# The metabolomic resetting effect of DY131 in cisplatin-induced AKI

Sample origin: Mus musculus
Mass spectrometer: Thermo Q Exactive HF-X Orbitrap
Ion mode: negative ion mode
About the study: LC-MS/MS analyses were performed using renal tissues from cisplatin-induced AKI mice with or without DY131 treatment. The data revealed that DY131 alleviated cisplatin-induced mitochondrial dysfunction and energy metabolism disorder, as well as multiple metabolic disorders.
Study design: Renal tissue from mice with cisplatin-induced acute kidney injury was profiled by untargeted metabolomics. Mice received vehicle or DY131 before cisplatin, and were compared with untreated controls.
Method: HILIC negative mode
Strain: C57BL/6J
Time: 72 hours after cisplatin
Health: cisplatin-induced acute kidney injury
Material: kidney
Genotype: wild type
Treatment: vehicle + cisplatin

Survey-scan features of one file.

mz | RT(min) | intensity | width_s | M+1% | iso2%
172.097 | 8.88 | 1.8e4 | 18 | - | -
199.133 | 8.88 | 1.3e4 | 18 | - | -
288.949 | 8.89 | 2.6e5 | 84 | - | -
287.953 | 8.89 | 6.7e4 | 79 | - | -
236.902 | 8.89 | 5.4e4 | 48 | - | -
164.071 | 8.89 | 1.3e4 | 9 | - | -
123.055 | 8.91 | 2.0e4 | 25 | - | -
159.964 | 8.91 | 1.3e4 | 8 | - | -
308.187 | 8.91 | 1.1e4 | 8 | - | -
90.991 | 8.92 | 2.3e4 | 5 | - | -
90.026 | 8.94 | 9.9e4 | 233 | - | -
195.050 | 8.94 | 2.5e4 | 11 | - | -
282.975 | 8.94 | 1.7e4 | 10 | - | -
108.044 | 8.99 | 1.3e4 | 9 | - | -
104.034 | 9.02 | 1.6e4 | 6 | - | -
225.149 | 9.02 | 1.5e4 | 13 | - | -
167.118 | 9.02 | 1.1e4 | 8 | - | -
308.854 | 9.02 | 1.1e4 | 5 | - | -
356.861 | 9.04 | 2.0e4 | 29 | - | -
160.910 | 9.05 | 2.2e4 | 14 | - | -
253.923 | 9.05 | 1.6e4 | 5 | - | -
396.854 | 9.05 | 1.2e4 | 10 | - | -
294.880 | 9.07 | 1.6e4 | 8 | - | -
296.869 | 9.07 | 1.4e4 | 7 | - | -
209.975 | 9.08 | 1.5e4 | 12 | - | -
182.996 | 9.10 | 2.0e4 | 24 | - | -
239.016 | 9.11 | 2.5e4 | 27 | - | -
186.113 | 9.11 | 1.5e4 | 21 | - | -
366.926 | 9.13 | 3.8e4 | 41 | - | -
99.007 | 9.16 | 5.1e4 | 16 | - | -
168.980 | 9.16 | 1.2e4 | 11 | - | -
104.034 | 9.19 | 1.3e4 | 10 | - | -
352.849 | 9.21 | 1.0e4 | 15 | - | -
202.025 | 9.23 | 2.1e4 | 47 | - | -
246.950 | 9.24 | 4.1e4 | 72 | - | -
270.925 | 9.24 | 3.1e4 | 40 | - | -
175.946 | 9.24 | 2.9e4 | 43 | - | -
276.895 | 9.24 | 2.3e4 | 50 | - | -
172.097 | 9.24 | 2.1e4 | 7 | - | -
76.969 | 9.24 | 1.3e4 | 5 | - | -
108.044 | 9.24 | 1.2e4 | 16 | - | -
134.893 | 9.27 | 2.5e4 | 11 | - | -
203.022 | 9.27 | 2.2e4 | 44 | - | -
193.023 | 9.27 | 1.8e4 | 5 | - | -
190.017 | 9.29 | 3.2e4 | 72 | - | -
311.856 | 9.29 | 1.6e4 | 55 | - | -
195.050 | 9.30 | 2.1e4 | 6 | - | -
306.857 | 9.32 | 1.9e4 | 59 | - | -
347.039 | 9.32 | 1.7e4 | 20 | - | -
104.042 | 9.32 | 1.6e4 | 12 | - | -
240.870 | 9.32 | 1.4e4 | 12 | - | -
308.855 | 9.32 | 1.4e4 | 10 | - | -
269.211 | 9.32 | 1.4e4 | 8 | - | -
112.998 | 9.34 | 8.5e4 | 133 | - | -
309.856 | 9.34 | 2.4e4 | 87 | - | -
138.969 | 9.34 | 2.2e4 | 6 | - | -
169.086 | 9.34 | 1.3e4 | 13 | - | -
176.034 | 9.37 | 2.6e4 | 8 | - | -
310.854 | 9.37 | 2.4e4 | 89 | - | -
244.961 | 9.37 | 1.1e4 | 7 | - | -
112.039 | 9.38 | 1.0e5 | 23 | - | -
313.003 | 9.38 | 1.5e4 | 12 | - | -
168.980 | 9.38 | 1.4e4 | 7 | - | -
330.901 | 9.40 | 4.4e4 | 37 | - | -
294.993 | 9.40 | 3.6e4 | 51 | - | -
159.065 | 9.40 | 3.5e4 | 84 | - | -
160.039 | 9.40 | 1.5e4 | 7 | - | -
258.949 | 9.42 | 2.5e4 | 47 | - | -
123.055 | 9.45 | 2.8e4 | 27 | - | -
253.923 | 9.45 | 2.4e4 | 42 | - | -
186.113 | 9.45 | 1.7e4 | 17 | - | -
192.022 | 9.46 | 8.4e4 | 58 | - | -
232.924 | 9.46 | 4.2e4 | 4 | - | -
117.927 | 9.46 | 2.9e4 | 18 | - | -
240.870 | 9.46 | 1.4e4 | 15 | - | -
124.039 | 9.50 | 1.2e5 | 175 | - | -
300.968 | 9.50 | 1.3e4 | 11 | - | -
195.050 | 9.51 | 2.4e4 | 22 | - | -
308.187 | 9.51 | 1.0e4 | 10 | - | -
193.023 | 9.53 | 1.7e4 | 9 | - | -
211.108 | 9.53 | 1.3e4 | 11 | - | -
308.855 | 9.53 | 1.3e4 | 11 | - | -
247.989 | 9.55 | 2.9e4 | 59 | - | -
263.952 | 9.55 | 1.5e4 | 16 | - | -
149.008 | 9.56 | 1.3e4 | 7 | - | -
348.912 | 9.59 | 2.0e4 | 54 | - | -
274.989 | 9.63 | 3.0e4 | 26 | - | -
163.024 | 9.63 | 2.7e4 | 81 | - | -
170.081 | 9.63 | 1.4e4 | 19 | - | -
145.049 | 9.64 | 3.9e4 | 48 | - | -
372.970 | 9.64 | 2.5e4 | 18 | - | -
193.023 | 9.64 | 2.2e4 | 19 | - | -
276.895 | 9.64 | 1.8e4 | 10 | - | -
306.171 | 9.64 | 1.8e4 | 23 | - | -
290.946 | 9.64 | 1.6e4 | 28 | - | -
94.029 | 9.66 | 6.9e4 | 123 | - | -
117.927 | 9.66 | 3.2e4 | 28 | - | -
106.040 | 9.66 | 1.4e4 | 10 | - | -
202.025 | 9.69 | 2.0e4 | 19 | - | -
294.880 | 9.69 | 1.4e4 | 8 | - | -
177.039 | 9.71 | 3.2e4 | 58 | - | -
239.016 | 9.71 | 2.1e4 | 15 | - | -
108.044 | 9.71 | 1.7e4 | 17 | - | -
112.039 | 9.72 | 8.2e4 | 21 | - | -
167.982 | 9.72 | 2.1e4 | 69 | - | -
123.055 | 9.74 | 2.6e4 | 16 | - | -
172.097 | 9.74 | 2.2e4 | 64 | - | -
104.034 | 9.74 | 1.5e4 | 33 | - | -
305.000 | 9.75 | 2.6e4 | 31 | - | -
283.130 | 9.75 | 2.1e4 | 49 | - | -
260.975 | 9.75 | 1.6e4 | 8 | - | -
346.056 | 9.75 | 1.6e4 | 27 | - | -
225.149 | 9.75 | 1.6e4 | 6 | - | -
137.023 | 9.77 | 4.0e4 | 27 | - | -
80.916 | 9.77 | 3.5e4 | 75 | - | -
310.174 | 9.77 | 2.0e4 | 22 | - | -
140.034 | 9.77 | 2.0e4 | 10 | - | -
186.964 | 9.77 | 1.3e4 | 8 | - | -
248.973 | 9.77 | 1.2e4 | 7 | - | -
115.039 | 9.79 | 1.5e5 | 165 | - | -
137.034 | 9.79 | 3.6e4 | 20 | - | -
173.081 | 9.79 | 3.1e4 | 36 | - | -
211.081 | 9.80 | 1.2e4 | 4 | - | -
262.953 | 9.82 | 1.1e5 | 67 | - | -
237.091 | 9.82 | 4.1e4 | 52 | - | -
168.102 | 9.82 | 2.9e4 | 57 | - | -
153.029 | 9.82 | 1.8e4 | 14 | - | -
182.996 | 9.82 | 1.2e4 | 7 | - | -
241.058 | 9.82 | 1.1e4 | 11 | - | -
100.003 | 9.87 | 3.5e4 | 94 | - | -
116.927 | 9.88 | 2.2e5 | 64 | - | -
227.004 | 9.88 | 5.4e4 | 68 | - | -
135.044 | 9.88 | 4.2e4 | 167 | - | -
128.900 | 9.88 | 2.7e4 | 53 | - | -
183.101 | 9.90 | 1.2e4 | 8 | - | -
82.953 | 9.92 | 1.2e5 | 92 | - | -
195.905 | 9.92 | 1.1e5 | 64 | - | -
84.950 | 9.92 | 6.1e4 | 48 | - | -
340.930 | 9.92 | 5.2e4 | 18 | - | -
236.952 | 9.92 | 4.3e4 | 57 | - | -
102.018 | 9.92 | 3.4e4 | 30 | - | -
273.882 | 9.92 | 2.6e4 | 14 | - | -
252.924 | 9.93 | 2.0e5 | 65 | - | -
272.883 | 9.93 | 8.1e4 | 23 | - | -
192.910 | 9.93 | 4.3e4 | 63 | - | -
126.902 | 9.93 | 2.4e4 | 48 | - | -
274.880 | 9.93 | 1.7e4 | 12 | - | -
249.152 | 9.93 | 1.6e4 | 59 | - | -
168.980 | 9.93 | 1.6e4 | 15 | - | -
499.148 | 9.93 | 1.3e4 | 11 | - | -
234.913 | 9.95 | 1.4e5 | 71 | - | -
125.034 | 9.96 | 2.9e4 | 148 | - | -
294.880 | 9.96 | 1.9e4 | 9 | - | -
160.039 | 9.96 | 1.3e4 | 13 | - | -
114.935 | 9.98 | 1.8e5 | 52 | - | -
166.983 | 9.98 | 1.7e5 | 69 | - | -
312.890 | 9.98 | 5.6e4 | 12 | - | -
198.982 | 9.98 | 4.6e4 | 19 | - | -
209.933 | 9.98 | 3.5e4 | 38 | - | -
339.199 | 9.98 | 3.4e4 | 14 | - | -
326.187 | 9.98 | 2.6e4 | 61 | - | -
225.168 | 9.98 | 1.7e4 | 7 | - | -
170.081 | 9.98 | 1.5e4 | 6 | - | -
308.187 | 9.98 | 1.4e4 | 18 | - | -
211.930 | 9.98 | 1.2e4 | 25 | - | -
294.029 | 9.98 | 1.1e4 | 6 | - | -
137.939 | 10.00 | 1.2e5 | 12 | - | -
109.039 | 10.00 | 4.8e4 | 107 | - | -
146.045 | 10.00 | 4.1e4 | 90 | - | -
244.960 | 10.00 | 2.5e4 | 23 | - | -
304.927 | 10.00 | 2.2e4 | 7 | - | -
360.935 | 10.00 | 1.9e4 | 18 | - | -
235.181 | 10.00 | 1.7e4 | 8 | - | -
250.981 | 10.01 | 3.6e4 | 30 | - | -
292.891 | 10.01 | 3.0e4 | 21 | - | -
209.045 | 10.01 | 2.2e4 | 52 | - | -
334.938 | 10.01 | 1.5e4 | 30 | - | -
485.134 | 10.01 | 1.1e4 | 20 | - | -
358.909 | 10.01 | 1.1e4 | 13 | - | -
233.154 | 10.03 | 2.1e4 | 8 | - | -
86.024 | 10.03 | 1.9e4 | 15 | - | -
335.902 | 10.03 | 1.7e4 | 41 | - | -
370.868 | 10.03 | 1.3e4 | 10 | - | -
173.956 | 10.04 | 7.2e4 | 41 | - | -
336.898 | 10.04 | 6.5e4 | 36 | 29 | 19
256.960 | 10.04 | 4.8e4 | 31 | - | -
310.902 | 10.04 | 3.1e4 | 22 | - | -
207.011 | 10.04 | 2.5e4 | 77 | - | -
222.967 | 10.04 | 1.1e4 | 15 | - | -
236.105 | 10.08 | 1.7e4 | 24 | - | -
154.061 | 10.09 | 2.4e4 | 39 | - | -
212.092 | 10.09 | 1.5e4 | 54 | - | -
153.029 | 10.09 | 1.4e4 | 34 | - | -
196.993 | 10.11 | 1.6e5 | 42 | - | -
233.924 | 10.11 | 1.9e4 | 18 | - | -
328.184 | 10.11 | 1.7e4 | 28 | - | -
299.971 | 10.11 | 1.1e4 | 30 | - | -
210.931 | 10.13 | 1.4e5 | 31 | - | -
232.924 | 10.13 | 1.1e5 | 36 | - | -
300.967 | 10.13 | 4.7e4 | 20 | - | -
